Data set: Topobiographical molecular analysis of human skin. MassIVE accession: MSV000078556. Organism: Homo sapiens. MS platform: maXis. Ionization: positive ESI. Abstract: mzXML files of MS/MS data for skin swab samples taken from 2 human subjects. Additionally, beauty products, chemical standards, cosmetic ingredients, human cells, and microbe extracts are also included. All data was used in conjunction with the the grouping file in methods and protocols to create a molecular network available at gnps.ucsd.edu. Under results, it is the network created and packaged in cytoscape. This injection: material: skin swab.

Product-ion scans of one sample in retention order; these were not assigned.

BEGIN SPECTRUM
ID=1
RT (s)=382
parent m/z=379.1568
97.0635   49%
141.9669   53%
143.1062   49%
241.1514   49%
245.0696   42%
301.2191   44%
320.2578   58%
339.1552   100%
341.2043   76%
345.2079   44%
363.3005   80%
END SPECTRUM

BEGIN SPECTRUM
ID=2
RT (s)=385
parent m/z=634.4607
133.0879   15%
135.0861   9%
175.0972   13%
209.1179   8%
221.1355   14%
240.1026   8%
265.1648   7%
272.1994   7%
291.2314   8%
339.1558   15%
375.2260   8%
408.7918   8%
437.8678   8%
590.2237   8%
617.4273   39%
618.4319   23%
619.4367   9%
634.4532   100%
END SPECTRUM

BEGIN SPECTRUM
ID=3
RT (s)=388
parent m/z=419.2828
99.0598   33%
105.0334   78%
133.0861   35%
142.1185   38%
163.0741   100%
164.0731   49%
177.1077   27%
186.0876   28%
247.0842   24%
267.0090   29%
272.1550   28%
273.1679   26%
300.1571   26%
346.6646   28%
352.0305   29%
398.1255   28%
417.1807   17%
417.2648   32%
END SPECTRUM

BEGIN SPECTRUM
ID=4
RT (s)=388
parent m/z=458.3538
105.0341   10%
107.0939   11%
133.0857   31%
149.0968   9%
177.1129   14%
209.1207   15%
231.0583   9%
247.2124   9%
291.2354   9%
315.1796   100%
316.1816   32%
397.2652   9%
434.2186   9%
441.3232   57%
442.1968   10%
442.3229   15%
456.1435   11%
458.3495   21%
END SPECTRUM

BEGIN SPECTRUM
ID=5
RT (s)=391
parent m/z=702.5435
108.0860   43%
115.1100   43%
117.0907   59%
133.0854   43%
175.1351   100%
177.1091   44%
205.1609   46%
213.0465   50%
231.1492   46%
233.1727   52%
251.1860   43%
267.1913   41%
308.8689   44%
365.1336   52%
640.9226   46%
685.4993   85%
686.5189   83%
687.5163   44%
END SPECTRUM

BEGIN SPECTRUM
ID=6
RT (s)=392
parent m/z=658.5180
91.0561   30%
107.0865   24%
127.1123   27%
133.0867   38%
144.0760   27%
146.1019   34%
177.1124   43%
228.1304   29%
248.9600   26%
265.1618   65%
521.8245   28%
595.3361   28%
639.4084   26%
641.4888   100%
642.4907   73%
643.4841   34%
655.4210   28%
656.4710   37%
END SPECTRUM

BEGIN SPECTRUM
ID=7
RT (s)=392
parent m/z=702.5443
105.0689   8%
116.0832   7%
117.0937   32%
157.1233   7%
209.0635   7%
218.1140   7%
232.1993   8%
298.9496   8%
315.2875   11%
503.3029   10%
516.2080   7%
549.9055   7%
641.4763   8%
647.4674   9%
685.5082   16%
686.5198   9%
699.4311   11%
702.5345   100%
END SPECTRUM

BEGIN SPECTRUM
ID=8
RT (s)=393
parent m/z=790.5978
113.1311   14%
127.1504   14%
133.0862   16%
134.0892   14%
152.0735   15%
153.0878   14%
177.1060   14%
235.1718   14%
262.1971   14%
315.1127   20%
365.1347   24%
537.1501   14%
591.3594   19%
755.5399   16%
773.5629   100%
774.5681   30%
783.5031   19%
788.5635   19%
END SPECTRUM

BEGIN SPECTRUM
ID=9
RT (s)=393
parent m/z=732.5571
117.0931   7%
133.0863   8%
135.0764   4%
173.1491   6%
175.1343   4%
177.1119   6%
221.1339   7%
233.1686   6%
289.8927   4%
342.8665   4%
372.2325   8%
528.3394   5%
529.9492   6%
577.5323   4%
715.5154   17%
716.5159   5%
729.5314   8%
732.5474   100%
END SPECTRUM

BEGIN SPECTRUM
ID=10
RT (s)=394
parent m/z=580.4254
117.0921   17%
124.0843   15%
133.0890   25%
257.1002   13%
307.0965   14%
362.2165   18%
397.7454   16%
480.8038   13%
481.2878   14%
527.6861   14%
537.7861   14%
571.8991   45%
572.4086   24%
572.9071   21%
577.4214   16%
577.9411   15%
578.3306   15%
580.4178   100%
END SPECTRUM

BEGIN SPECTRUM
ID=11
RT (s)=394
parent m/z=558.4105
113.0571   7%
124.0821   6%
219.1282   8%
290.1635   7%
320.1939   9%
355.9249   7%
379.9242   7%
392.7531   7%
413.2827   7%
521.5203   8%
549.8885   20%
549.9941   7%
550.4044   17%
550.8922   12%
552.3614   11%
553.3517   7%
556.4370   9%
558.4033   100%
END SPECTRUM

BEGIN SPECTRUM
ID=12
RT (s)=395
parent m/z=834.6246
133.0840   8%
161.1136   7%
190.9989   6%
260.8563   6%
316.2961   7%
320.9236   6%
339.2059   7%
385.3065   7%
421.6915   6%
464.2904   6%
491.4071   6%
509.4321   6%
571.1048   7%
612.0028   6%
668.6066   7%
795.3733   7%
818.5795   7%
834.6132   100%
END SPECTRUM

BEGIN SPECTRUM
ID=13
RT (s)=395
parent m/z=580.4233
118.0925   5%
120.9856   5%
133.0862   6%
173.1377   6%
257.2468   5%
303.0439   6%
375.1957   9%
396.7269   5%
443.1302   6%
483.2787   5%
483.7683   6%
508.3154   7%
516.8271   6%
529.6059   6%
538.6762   6%
571.9045   15%
577.4238   6%
580.4164   100%
END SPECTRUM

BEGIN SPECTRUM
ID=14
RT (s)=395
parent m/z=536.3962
133.0844   12%
177.1117   7%
198.7951   7%
243.1253   7%
271.2625   7%
370.0186   7%
417.7365   8%
436.7723   15%
445.7792   8%
486.6675   8%
501.3156   8%
509.5713   8%
527.8737   45%
528.3740   35%
530.3624   16%
530.8496   15%
533.4036   8%
536.3905   100%
END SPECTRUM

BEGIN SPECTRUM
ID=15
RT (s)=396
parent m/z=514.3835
124.0820   12%
133.0879   20%
177.1096   16%
298.7328   15%
318.1903   11%
364.7670   12%
404.7181   12%
406.2474   22%
414.7540   45%
415.2670   11%
450.4503   12%
452.4908   11%
505.8618   100%
506.3661   44%
506.8611   16%
507.2845   12%
508.3412   48%
512.4165   23%
END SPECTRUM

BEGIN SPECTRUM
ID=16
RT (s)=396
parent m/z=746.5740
117.0907   39%
133.0895   44%
173.1506   62%
176.1538   27%
177.1122   37%
185.1369   28%
189.1458   30%
203.1693   28%
221.1368   42%
231.1905   58%
241.1976   61%
301.7092   29%
337.2567   27%
480.3717   29%
497.5563   29%
551.8882   27%
729.5406   100%
730.5232   32%
END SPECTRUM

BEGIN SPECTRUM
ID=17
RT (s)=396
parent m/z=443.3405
97.0615   74%
128.0688   82%
166.0848   100%
207.1360   78%
219.1221   74%
221.1368   89%
364.8392   70%
375.4573   78%
377.2392   93%
441.3103   96%
END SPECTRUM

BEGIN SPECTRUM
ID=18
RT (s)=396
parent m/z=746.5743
115.1097   7%
117.0892   4%
144.0830   3%
173.1507   7%
174.0702   3%
185.1343   4%
214.1513   6%
231.1934   4%
243.1735   5%
309.1902   4%
405.3255   3%
547.3300   5%
576.6387   3%
584.5479   5%
649.4488   5%
729.5310   13%
730.5378   6%
746.5636   100%
END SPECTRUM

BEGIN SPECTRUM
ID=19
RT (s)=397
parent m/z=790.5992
177.1076   5%
238.8905   4%
284.1395   5%
298.9220   4%
315.2783   5%
410.2083   6%
499.3408   4%
520.4354   4%
561.6084   5%
677.3328   5%
693.4810   6%
694.4796   5%
707.3588   5%
747.0511   4%
773.5638   21%
774.5720   7%
775.5663   5%
790.5891   100%
END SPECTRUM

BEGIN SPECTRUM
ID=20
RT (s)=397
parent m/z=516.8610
133.0880   21%
177.1120   13%
243.1617   13%
265.1631   14%
364.0802   9%
384.2415   10%
406.2465   8%
414.7661   12%
428.2564   12%
505.8640   31%
506.3676   79%
506.8698   15%
508.3418   35%
508.8387   9%
513.4241   18%
514.3776   100%
514.6279   8%
514.8789   40%
END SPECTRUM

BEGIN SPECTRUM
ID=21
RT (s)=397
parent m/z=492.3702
146.0946   8%
185.1316   8%
221.1345   11%
271.2655   12%
296.6884   9%
384.2280   15%
392.7488   27%
393.7464   9%
395.2311   18%
407.3302   9%
472.2968   14%
483.8492   100%
484.3506   57%
484.8555   20%
486.3282   25%
486.8349   19%
489.3612   17%
492.3650   82%
END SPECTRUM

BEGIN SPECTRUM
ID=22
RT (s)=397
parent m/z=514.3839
133.0838   17%
134.0861   6%
146.0898   4%
301.2766   5%
364.8013   5%
415.7664   4%
495.3892   46%
496.3913   17%
497.8625   5%
505.8618   32%
506.3728   7%
506.8657   8%
508.3322   6%
508.8355   5%
511.2959   6%
511.8444   4%
512.4149   100%
514.3776   38%
END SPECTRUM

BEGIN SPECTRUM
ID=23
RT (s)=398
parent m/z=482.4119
133.0854   17%
141.1144   9%
177.1117   28%
221.1350   12%
243.1512   9%
265.1634   9%
271.2653   9%
283.1764   44%
284.1778   10%
285.1749   10%
315.2903   10%
327.2693   5%
384.2305   5%
384.7367   8%
459.7730   6%
465.3773   100%
466.3789   27%
467.3899   8%
END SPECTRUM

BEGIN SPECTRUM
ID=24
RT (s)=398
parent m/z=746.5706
101.0965   6%
127.0562   5%
133.0895   8%
173.1553   13%
175.1342   5%
211.1210   5%
214.1476   6%
231.1944   15%
269.7208   6%
272.6984   6%
289.2395   7%
291.2277   5%
298.7456   11%
547.3364   7%
649.4492   9%
729.5372   25%
730.5408   11%
746.5645   100%
END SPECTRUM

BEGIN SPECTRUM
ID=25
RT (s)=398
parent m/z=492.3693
117.0911   20%
133.0864   41%
221.1398   17%
259.0963   13%
271.2685   13%
327.1947   11%
392.7611   29%
393.2589   31%
395.2278   25%
395.7404   17%
483.8515   55%
484.3502   36%
484.8507   30%
486.3254   38%
486.8268   24%
489.3203   15%
489.3662   25%
492.3657   100%
END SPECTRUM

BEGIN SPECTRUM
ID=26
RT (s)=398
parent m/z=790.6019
127.1492   41%
133.0869   36%
133.9717   39%
177.1104   34%
221.1345   77%
248.0572   41%
310.1943   39%
400.2748   39%
497.2682   33%
602.9322   38%
622.9700   33%
665.3661   38%
707.4910   52%
709.3908   33%
717.3720   33%
773.5573   100%
774.5612   78%
784.2093   33%
END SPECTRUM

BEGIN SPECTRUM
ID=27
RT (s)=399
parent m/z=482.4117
133.0861   12%
155.1039   5%
166.0899   5%
175.1420   5%
177.1125   15%
183.2085   12%
221.1359   8%
227.2401   5%
243.1529   4%
254.1374   4%
272.2651   5%
283.1744   43%
431.3019   5%
450.2805   4%
455.3202   4%
465.3791   100%
466.3812   34%
467.3880   14%
END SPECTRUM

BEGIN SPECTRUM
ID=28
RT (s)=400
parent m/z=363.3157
107.0693   32%
133.0844   90%
134.0891   28%
163.0714   28%
164.0745   28%
177.1152   82%
179.1163   34%
195.1220   100%
196.1325   35%
207.0645   40%
257.2484   37%
275.2685   37%
278.8957   32%
287.9931   29%
319.2871   37%
325.0001   31%
342.8625   29%
361.2330   31%
END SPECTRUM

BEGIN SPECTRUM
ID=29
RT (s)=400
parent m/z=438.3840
123.1161   9%
127.1444   9%
133.0861   24%
151.1138   10%
177.0389   10%
177.1109   18%
195.1232   14%
199.1259   9%
209.0806   9%
221.1341   10%
239.1480   95%
240.1531   9%
271.2658   13%
315.2840   15%
351.2410   9%
421.3501   100%
422.3551   35%
423.3647   9%
END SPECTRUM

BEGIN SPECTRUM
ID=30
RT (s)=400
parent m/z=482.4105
133.0856   20%
151.0983   5%
177.1100   17%
195.1212   7%
199.1371   5%
221.1416   11%
271.2652   7%
283.1753   42%
284.1776   8%
315.2996   7%
340.2097   5%
347.8837   5%
397.2495   5%
450.2859   7%
465.3775   100%
466.3849   34%
467.3871   17%
482.4043   32%
END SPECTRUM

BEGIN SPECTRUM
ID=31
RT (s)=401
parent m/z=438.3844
113.1335   7%
124.0798   5%
133.0860   32%
142.1707   5%
151.0698   5%
177.1137   20%
183.2099   7%
186.1203   4%
221.1339   12%
227.2363   5%
239.1496   79%
240.1539   15%
252.1604   5%
309.1898   7%
354.7367   5%
397.2496   6%
421.3516   100%
422.3528   45%
END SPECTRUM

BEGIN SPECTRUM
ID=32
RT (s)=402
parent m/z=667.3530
124.0820   8%
222.1432   6%
242.1682   7%
242.8400   6%
269.1347   6%
298.1559   6%
325.1985   64%
326.2013   17%
344.2284   9%
365.1354   92%
366.1412   34%
367.1434   10%
377.1505   8%
483.2303   7%
663.4683   51%
664.4699   100%
664.6432   6%
665.4697   56%
END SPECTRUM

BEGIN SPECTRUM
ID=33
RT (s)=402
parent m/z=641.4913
117.0899   9%
133.0845   34%
177.1119   29%
183.2143   11%
221.1376   17%
267.1829   9%
315.2880   21%
324.9177   8%
325.1965   100%
326.1962   25%
327.2032   14%
337.1040   49%
338.1033   15%
341.1701   27%
342.1750   9%
343.1645   14%
382.1205   10%
459.2787   35%
END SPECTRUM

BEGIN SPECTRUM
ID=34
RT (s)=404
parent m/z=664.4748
91.0617   5%
133.0849   6%
135.1156   5%
163.0752   6%
177.1115   6%
265.1736   5%
273.0005   5%
325.1969   7%
365.1372   15%
366.1473   8%
623.9729   5%
629.5026   5%
638.5939   7%
643.4924   7%
644.4933   5%
650.3336   6%
661.5159   8%
664.4674   100%
END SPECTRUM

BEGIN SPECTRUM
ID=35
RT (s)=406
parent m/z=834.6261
95.0477   3%
133.0876   3%
175.0949   3%
202.0263   3%
207.9899   3%
221.1402   3%
309.1906   3%
347.1355   3%
353.2219   2%
424.8781   3%
465.3794   3%
501.2447   3%
530.3235   2%
551.3541   3%
817.5925   8%
818.5993   7%
819.5747   3%
834.6188   100%
END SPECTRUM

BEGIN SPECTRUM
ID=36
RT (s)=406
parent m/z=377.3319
105.0343   6%
126.9509   7%
133.0849   31%
134.0869   13%
141.1603   6%
144.0712   6%
151.0960   15%
177.1110   15%
178.1147   7%
179.0047   7%
195.1220   100%
203.1468   6%
227.0596   6%
271.2711   5%
291.1193   7%
320.8809   6%
356.1762   7%
363.1932   9%
END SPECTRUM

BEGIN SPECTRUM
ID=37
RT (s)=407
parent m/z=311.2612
105.0404   48%
140.8936   55%
151.1505   48%
195.0288   45%
195.1760   48%
208.9457   45%
218.0171   45%
219.9825   62%
237.0566   48%
309.1322   100%
309.2090   52%
END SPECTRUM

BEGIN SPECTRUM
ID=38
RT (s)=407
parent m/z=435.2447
127.1497   4%
133.0853   21%
177.1118   12%
197.2284   4%
221.1397   11%
239.1497   92%
240.1541   4%
271.2641   7%
272.2621   4%
315.2852   5%
319.2198   4%
351.1979   4%
355.2798   23%
356.2746   5%
377.3263   7%
389.6780   4%
421.3523   100%
422.3534   9%
END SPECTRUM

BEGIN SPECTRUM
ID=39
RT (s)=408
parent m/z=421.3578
103.0529   10%
113.0570   9%
115.0742   9%
128.1499   8%
133.0872   60%
151.0967   21%
177.1119   30%
183.2133   14%
195.1226   21%
196.1269   13%
213.0812   10%
239.1486   100%
259.1556   22%
271.2761   10%
330.1539   9%
377.3308   12%
405.3263   10%
407.3101   9%
END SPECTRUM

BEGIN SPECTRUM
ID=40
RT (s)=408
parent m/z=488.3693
107.0508   7%
123.1315   7%
131.0810   7%
157.0263   7%
173.1559   6%
175.1394   8%
179.1110   8%
220.0030   7%
265.1638   9%
334.1604   7%
370.7262   10%
385.1657   7%
419.8275   7%
439.2212   7%
450.8514   7%
471.3380   7%
486.3184   8%
488.3640   100%
END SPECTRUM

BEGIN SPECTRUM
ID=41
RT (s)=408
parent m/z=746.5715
115.1136   5%
159.1375   4%
173.1535   5%
185.1337   4%
231.1996   4%
233.1687   5%
243.1730   5%
265.1617   4%
269.7219   5%
270.7157   3%
291.2175   5%
301.2240   4%
301.7265   3%
315.2853   7%
547.3326   4%
729.5270   14%
730.5410   4%
746.5618   100%
END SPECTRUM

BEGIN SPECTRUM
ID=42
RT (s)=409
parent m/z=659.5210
133.0864   21%
177.1127   18%
183.2095   8%
216.1394   3%
221.1401   12%
265.1607   3%
271.2631   9%
276.9171   3%
309.1854   9%
315.2927   6%
327.1990   4%
365.1346   4%
441.2779   3%
459.2832   19%
641.4844   72%
642.4872   25%
643.4856   7%
659.5129   100%
END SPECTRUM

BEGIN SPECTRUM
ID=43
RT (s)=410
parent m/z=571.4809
133.0851   16%
134.0854   3%
177.1113   10%
179.1152   3%
183.2099   10%
221.1407   10%
233.0877   4%
271.2626   8%
283.1731   13%
307.2530   4%
309.1877   6%
315.2907   22%
327.2091   5%
371.2271   50%
372.2303   8%
553.4298   100%
554.4314   36%
555.4312   12%
END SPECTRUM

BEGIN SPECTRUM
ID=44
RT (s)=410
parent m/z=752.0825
115.0721   8%
115.1101   8%
118.1054   9%
173.1527   11%
175.1308   15%
215.1712   11%
221.1546   8%
247.1719   8%
298.7466   9%
346.7907   8%
396.2041   8%
415.3260   10%
455.1422   8%
461.1766   8%
694.0703   9%
748.6039   12%
750.4907   15%
752.0749   100%
END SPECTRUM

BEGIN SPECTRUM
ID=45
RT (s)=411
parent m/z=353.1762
112.0635   28%
113.1416   28%
133.0857   62%
134.0891   35%
142.9384   46%
144.9386   28%
151.0975   79%
153.0851   28%
191.0070   29%
192.8773   29%
225.2029   29%
233.0846   32%
330.2396   28%
331.3074   32%
349.3166   28%
351.2031   40%
353.1723   100%
END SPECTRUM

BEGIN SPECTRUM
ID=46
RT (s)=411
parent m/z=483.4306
127.1480   4%
133.0858   34%
177.1131   20%
183.2097   8%
195.1221   5%
221.1377   6%
239.1490   5%
249.9616   4%
265.1656   5%
283.1748   100%
284.1784   29%
285.1827   4%
399.3088   6%
421.3621   4%
434.4550   4%
465.3790   98%
466.3839   26%
467.3852   5%
END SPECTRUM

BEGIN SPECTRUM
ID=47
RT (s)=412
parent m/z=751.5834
115.1132   100%
117.0924   88%
159.1369   48%
173.1543   100%
185.1316   57%
231.1982   88%
233.1757   50%
291.2141   52%
337.1133   55%
374.8143   48%
377.2354   60%
411.2357   50%
430.3002   50%
651.3124   57%
743.0624   76%
744.0721   74%
747.5650   67%
748.5743   67%
END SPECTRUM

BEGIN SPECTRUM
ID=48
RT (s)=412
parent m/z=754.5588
157.1210   8%
158.1244   8%
173.1554   19%
231.1926   8%
251.1606   7%
255.2607   8%
261.1035   8%
298.7432   7%
327.7622   7%
376.1781   10%
396.0814   7%
751.5176   34%
751.5698   100%
752.0739   76%
752.4304   7%
752.5172   18%
752.5730   52%
754.5491   61%
END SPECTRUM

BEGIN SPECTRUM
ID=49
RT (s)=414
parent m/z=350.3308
89.0599   5%
113.1332   5%
119.0860   8%
127.1450   6%
133.0835   12%
151.0959   100%
152.0992   11%
154.1151   5%
183.2069   8%
307.7202   5%
331.2681   9%
333.2985   34%
334.2972   15%
335.3014   3%
END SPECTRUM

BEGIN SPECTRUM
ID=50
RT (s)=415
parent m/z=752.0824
115.1150   7%
173.1545   25%
174.1594   8%
175.1342   9%
212.1014   8%
224.1241   10%
232.2234   9%
233.1774   15%
407.3101   8%
507.2891   8%
524.8168   8%
743.0588   12%
743.5610   17%
744.0463   13%
746.0407   8%
748.5739   13%
749.4581   8%
752.0740   100%
END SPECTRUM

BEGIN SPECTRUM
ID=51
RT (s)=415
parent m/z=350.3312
107.0714   7%
113.1341   5%
119.0841   6%
133.0867   12%
134.0938   4%
136.9103   3%
140.1182   3%
142.9386   4%
151.0965   100%
152.0991   5%
153.1024   6%
183.2087   3%
227.2353   4%
309.8654   4%
321.9359   4%
331.2621   4%
333.3022   22%
334.3057   3%
END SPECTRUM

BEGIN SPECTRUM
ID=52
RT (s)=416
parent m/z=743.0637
115.1129   15%
146.0923   11%
159.1362   14%
173.1510   22%
175.1311   21%
231.1949   19%
233.1733   18%
243.1702   10%
269.7132   19%
299.2432   10%
301.2194   18%
338.1448   10%
347.2795   11%
386.3062   12%
407.3104   17%
510.8960   11%
735.0277   12%
743.0583   100%
END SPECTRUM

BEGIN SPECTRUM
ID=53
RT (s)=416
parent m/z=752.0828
115.1100   9%
117.0916   8%
118.0946   5%
173.1521   13%
175.1343   11%
215.1614   5%
231.1955   5%
233.1745   11%
298.7400   5%
328.2557   6%
328.7674   6%
365.1347   7%
389.2817   5%
743.0672   11%
743.1224   7%
743.5682   7%
744.3966   6%
752.0763   100%
END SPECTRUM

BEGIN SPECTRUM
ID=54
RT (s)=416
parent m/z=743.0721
115.0743   42%
115.1130   43%
117.0910   38%
173.1528   85%
174.1549   44%
175.1314   40%
214.1564   40%
231.1987   84%
233.1727   100%
289.2355   34%
298.7384   79%
301.2145   47%
308.2426   47%
348.2784   51%
359.2558   45%
385.8013   41%
714.5369   44%
741.5245   45%
END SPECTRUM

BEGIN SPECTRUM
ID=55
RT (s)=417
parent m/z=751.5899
115.1104   40%
117.0933   52%
173.1541   100%
175.1432   27%
218.1052   24%
231.1940   75%
251.1828   24%
255.1550   26%
259.1284   27%
271.1281   23%
280.1789   24%
307.2462   30%
365.1403   32%
422.3490   27%
471.0016   24%
743.0435   43%
744.0794   51%
747.4929   24%
END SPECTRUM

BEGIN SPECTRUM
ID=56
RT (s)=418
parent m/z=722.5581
115.1105   28%
117.0928   27%
157.1285   15%
173.1547   55%
174.1583   18%
184.0754   17%
231.1915   18%
261.1035   16%
334.9751   16%
424.3206   16%
562.4051   16%
681.3904   18%
714.5306   16%
716.5098   26%
719.5206   20%
719.9970   28%
720.9202   18%
722.5506   100%
END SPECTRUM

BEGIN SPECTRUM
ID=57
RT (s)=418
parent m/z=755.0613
102.1005   7%
115.0721   7%
115.1126   7%
117.0966   8%
166.1310   7%
173.1553   15%
174.1542   10%
175.1333   7%
231.1961   8%
488.3310   8%
630.7754   8%
744.0657   13%
751.5725   67%
752.0762   100%
752.5778   49%
753.0839   24%
753.5016   11%
755.0547   49%
END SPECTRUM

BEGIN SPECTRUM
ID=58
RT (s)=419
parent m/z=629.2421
105.0304   12%
113.0888   9%
124.0865   10%
163.0703   8%
175.1290   9%
188.1116   9%
199.1289   9%
209.0751   8%
212.1276   8%
214.1594   10%
221.1223   9%
238.1783   7%
243.1132   8%
270.1372   10%
295.0369   8%
427.3280   9%
560.6622   8%
629.2349   100%
END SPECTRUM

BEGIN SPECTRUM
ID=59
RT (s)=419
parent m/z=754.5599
115.1133   18%
117.0923   10%
124.0777   6%
173.1520   9%
177.1476   7%
214.1598   6%
233.1738   7%
274.0661   6%
328.7567   7%
500.2657   6%
743.0467   9%
745.5165   11%
745.5521   8%
751.2745   8%
751.5700   88%
752.0732   100%
752.5733   47%
754.5523   91%
END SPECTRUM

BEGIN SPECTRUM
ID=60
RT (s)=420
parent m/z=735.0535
115.1112   13%
117.0915   29%
173.1535   100%
175.1342   24%
217.1945   10%
231.1942   39%
232.2035   13%
233.1753   21%
289.2354   29%
290.2391   14%
292.2157   16%
347.2819   14%
348.7597   11%
349.2569   18%
465.3395   16%
590.9315   12%
733.4665   11%
735.0551   14%
END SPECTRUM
